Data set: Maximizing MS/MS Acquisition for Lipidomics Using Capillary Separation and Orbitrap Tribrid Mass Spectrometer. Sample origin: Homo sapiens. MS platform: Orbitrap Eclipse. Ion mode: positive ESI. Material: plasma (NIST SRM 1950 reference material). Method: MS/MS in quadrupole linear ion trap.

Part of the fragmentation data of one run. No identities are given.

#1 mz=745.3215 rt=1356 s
146.9481  237 | 148.9940  42 | 183.9980  432 | 185.0861  61 | 286.2300  513 | 355.9510  39 | 455.8090  50 | 470.9110  38 | 491.2341  32 | 496.7010  34 | 539.9431  31 | 619.4940  73 | 620.5870  59 | 621.4611  1000 | 642.3720  59 | 728.1370  50 | 728.4540  81

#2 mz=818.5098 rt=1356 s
162.8671  227 | 184.0900  1000 | 224.0720  31 | 238.1791  31 | 290.9701  36 | 311.2160  34 | 490.0800  85 | 534.1551  66 | 635.4771  145 | 759.4760  556

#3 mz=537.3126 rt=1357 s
72.9710  53 | 90.9860  68 | 119.0810  810 | 148.9870  136 | 149.9990  101 | 166.9910  148 | 184.0890  262 | 221.1451  63 | 222.0650  61 | 222.9661  68 | 225.0880  66 | 239.0271  44 | 240.1830  53 | 262.9990  233 | 280.9611  124 | 282.1010  89 | 299.0590  680 | 300.0450  796 | 319.1350  867 | 344.8021  59 | 345.7080  54 | 346.1160  81 | 359.0331  73 | 360.0280  113 | 369.1990  33 | 375.2080  1000 | 414.9531  67 | 415.3450  55 | 416.0370  304 | 416.4351  58 | 425.1730  166 | 431.2561  44 | 481.2810  362 | 504.1190  112 | 519.4410  87 | 520.3600  35

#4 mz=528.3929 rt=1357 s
70.9950  32 | 85.0530  119 | 86.1140  113 | 87.0640  46 | 97.0250  58 | 104.1000  736 | 133.0720  67 | 161.1320  96 | 162.1400  46 | 180.9900  32 | 184.1131  1000 | 185.0720  71 | 186.0550  30 | 199.0341  33 | 228.1410  31 | 262.2260  37 | 283.2420  70 | 285.1770  34 | 345.3661  32 | 346.0311  34 | 416.3150  56 | 472.2631  205 | 510.4590  153

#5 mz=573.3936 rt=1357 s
123.1370  40 | 184.0161  32 | 202.0870  38 | 314.2891  81 | 368.1771  153 | 377.2680  173 | 433.2870  1000 | 485.1590  38 | 489.4011  314 | 506.6060  47 | 517.3710  77 | 555.3301  43 | 556.2191  37

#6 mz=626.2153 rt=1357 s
72.9440  137 | 149.0730  335 | 151.0381  138 | 166.9490  303 | 167.9620  131 | 169.0221  115 | 202.0260  79 | 221.1230  568 | 222.1001  185 | 223.0420  686 | 225.0350  758 | 226.0780  294 | 226.9910  480 | 239.0880  1000 | 240.1310  362 | 241.0730  529 | 281.0460  80 | 285.0380  169 | 295.1430  566 | 296.0721  203 | 297.1570  533 | 298.9580  655 | 299.9651  85 | 301.1180  431 | 312.9620  101 | 315.1890  87 | 355.0731  708 | 356.9621  118 | 359.0300  251 | 369.0870  268 | 369.9070  65 | 370.3080  67 | 371.0600  337 | 371.4550  101 | 428.9930  63 | 555.3320  84

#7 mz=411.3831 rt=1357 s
56.9731  312 | 67.0590  129 | 69.0430  155 | 71.0101  222 | 73.9900  128 | 81.0650  326 | 83.0060  199 | 95.1070  406 | 97.0270  177 | 109.0660  202 | 111.0890  145 | 113.0491  82 | 121.0020  60 | 123.0731  124 | 133.1091  66 | 137.0340  132 | 149.0470  131 | 163.0001  66 | 165.1910  50 | 173.2041  74 | 175.0280  276 | 187.1050  99 | 201.1110  157 | 229.1420  66 | 239.1751  68 | 243.2060  128 | 257.2320  203 | 273.0601  54 | 299.2440  371 | 326.8440  164 | 327.1861  138 | 354.8880  50 | 355.3430  1000 | 369.2040  143 | 383.2210  81 | 393.2661  41

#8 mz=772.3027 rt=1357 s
69.0161  211 | 70.0430  49 | 71.0550  70 | 73.9480  91 | 83.1100  238 | 84.0850  58 | 85.0710  89 | 85.9450  43 | 97.1020  195 | 98.0760  95 | 111.0861  89 | 112.0601  103 | 124.9910  60 | 126.1010  36 | 184.0190  845 | 185.0560  127 | 197.9360  35 | 221.0500  55 | 225.0280  55 | 239.0250  76 | 240.0980  32 | 268.3011  186 | 269.2870  232 | 295.2250  219 | 299.0280  43 | 299.9980  41 | 313.3531  32 | 489.9670  1000 | 490.9010  385 | 491.2510  297 | 491.5730  30 | 533.9901  350 | 534.9771  228 | 535.4111  53 | 561.9300  33 | 729.3010  109

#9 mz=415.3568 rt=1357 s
71.0440  50 | 111.1120  31 | 119.0770  1000 | 120.0971  534 | 151.0280  250 | 151.9810  92 | 177.1280  86 | 178.0181  59 | 191.9931  44 | 206.0670  53 | 216.1950  38 | 346.0400  33

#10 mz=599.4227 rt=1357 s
67.0200  127 | 69.0130  72 | 71.0440  99 | 79.0200  60 | 81.0470  224 | 83.0300  105 | 85.0330  171 | 91.0861  134 | 93.0840  99 | 97.0550  80 | 105.1011  92 | 109.0560  162 | 117.1001  44 | 119.0680  151 | 121.1541  80 | 123.0850  107 | 131.0531  57 | 133.1000  119 | 135.0540  57 | 147.1160  42 | 149.1390  45 | 157.0661  44 | 187.1000  38 | 203.1440  113 | 216.2020  44 | 239.2450  50 | 312.3220  53 | 313.3160  1000 | 367.4080  76 | 441.3010  80 | 469.3271  183 | 487.2890  167 | 525.3330  335 | 543.3720  237 | 581.2780  153 | 581.5831  147

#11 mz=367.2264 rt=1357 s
56.9730  312 | 58.9540  127 | 68.9911  93 | 71.0390  72 | 81.1030  66 | 83.0020  73 | 84.9691  41 | 94.9941  63 | 97.0720  63 | 111.0840  69 | 123.1380  34 | 163.0930  33 | 197.0480  1000 | 225.8000  33 | 227.1431  55 | 237.1051  42 | 243.8801  59 | 254.8751  57 | 255.2191  64 | 269.1320  42 | 283.1121  118 | 285.1891  35 | 293.3310  35 | 297.0660  33 | 311.1841  541 | 339.2360  131 | 349.2250  142

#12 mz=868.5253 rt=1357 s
86.0500  188 | 108.9530  42 | 142.8770  53 | 146.9551  58 | 162.9021  359 | 184.0610  1000 | 197.1420  61 | 198.0100  50 | 220.1290  39 | 262.2360  204 | 277.9480  108 | 283.1540  82 | 316.2760  51 | 339.2370  56 | 449.4880  116 | 450.3510  69 | 450.7000  50 | 476.4690  91 | 497.1320  52 | 499.8981  40 | 527.2570  43 | 567.5471  54 | 575.2350  43 | 586.2321  52 | 618.5440  40 | 646.6840  87 | 684.6430  47 | 685.4750  181 | 685.8670  70 | 687.7360  51 | 734.4280  57 | 743.5511  58 | 791.2601  71 | 808.9120  46 | 809.4760  304 | 810.1240  82
